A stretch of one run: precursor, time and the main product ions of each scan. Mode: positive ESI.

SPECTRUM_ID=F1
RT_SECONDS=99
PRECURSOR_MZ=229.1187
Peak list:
> 70.062(2)
> 127.033(2)
> 129.028(1)
> 186.106(12)
> 187.112(1)
> 229.118(100)
$$$$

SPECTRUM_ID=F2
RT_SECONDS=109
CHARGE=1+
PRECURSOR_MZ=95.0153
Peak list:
> 51.021(5)
> 62.990(86)
> 64.969(16)
> 65.966(4)
> 67.015(4)
> 69.033(8)
> 79.993(17)
> 80.973(16)
> 95.014(100)
$$$$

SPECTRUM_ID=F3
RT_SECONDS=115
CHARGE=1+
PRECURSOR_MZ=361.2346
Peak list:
> 60.081(5)
> 85.028(12)
> 145.050(5)
> 152.057(12)
> 204.124(100)
> 205.127(9)
$$$$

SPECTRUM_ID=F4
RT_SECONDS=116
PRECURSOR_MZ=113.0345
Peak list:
> 70.027(5)
> 74.023(1)
> 113.034(100)
$$$$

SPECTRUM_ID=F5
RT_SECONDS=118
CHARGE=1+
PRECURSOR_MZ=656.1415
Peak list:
> 97.028(5)
> 137.046(100)
> 138.047(5)
> 179.050(34)
> 180.053(5)
> 181.042(5)
> 233.062(8)
> 308.091(71)
> 309.094(6)
> 310.086(4)
> 349.054(9)
$$$$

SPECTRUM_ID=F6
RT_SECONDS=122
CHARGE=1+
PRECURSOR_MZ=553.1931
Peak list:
> 76.020(24)
> 162.022(21)
> 179.049(100)
> 180.052(8)
> 181.046(7)
> 233.060(22)
> 234.065(5)
> 245.055(4)
> 308.091(67)
> 309.094(9)
> 310.086(8)
$$$$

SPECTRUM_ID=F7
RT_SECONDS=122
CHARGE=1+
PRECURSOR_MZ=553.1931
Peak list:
> 76.021(10)
> 130.048(6)
> 162.022(21)
> 179.049(100)
> 181.046(7)
> 233.060(26)
> 308.091(52)
> 309.093(11)
$$$$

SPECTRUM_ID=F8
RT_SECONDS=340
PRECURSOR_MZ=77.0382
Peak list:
> 51.023(28)
> 52.026(11)
> 77.038(100)
$$$$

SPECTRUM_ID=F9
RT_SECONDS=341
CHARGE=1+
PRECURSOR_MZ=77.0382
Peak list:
> 50.013(8)
> 51.022(46)
> 52.031(6)
> 53.037(6)
> 63.025(5)
> 77.038(100)
$$$$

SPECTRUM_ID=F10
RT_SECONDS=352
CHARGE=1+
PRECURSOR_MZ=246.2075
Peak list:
> 60.042(7)
> 70.067(6)
> 84.043(20)
> 85.067(7)
> 106.087(67)
> 126.055(7)
> 136.061(6)
> 146.117(56)
> 160.076(5)
> 204.086(5)
> 229.098(14)
> 229.118(6)
> 231.122(5)
> 246.208(100)
$$$$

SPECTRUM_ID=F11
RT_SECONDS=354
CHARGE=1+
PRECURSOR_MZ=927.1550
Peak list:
> 252.072(64)
> 253.076(6)
> 464.082(100)
> 465.084(13)
$$$$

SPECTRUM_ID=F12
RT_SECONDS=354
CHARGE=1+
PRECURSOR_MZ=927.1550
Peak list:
> 252.073(58)
> 253.074(8)
> 464.083(100)
> 465.084(17)
$$$$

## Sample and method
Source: Homo sapiens
Instrument: 6545 Q-TOF LC/MS
Preparation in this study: 5 million A549 cells extracted with cold methanol/water, lyophilized, redissolved in acetonitrile/water; Agilent 1290 UHPLC with Poroshell 120 SB-C18 column, Agilent 6545 Q-TOF.
Strain: A549
Material: lung cancer cell lysate
Title: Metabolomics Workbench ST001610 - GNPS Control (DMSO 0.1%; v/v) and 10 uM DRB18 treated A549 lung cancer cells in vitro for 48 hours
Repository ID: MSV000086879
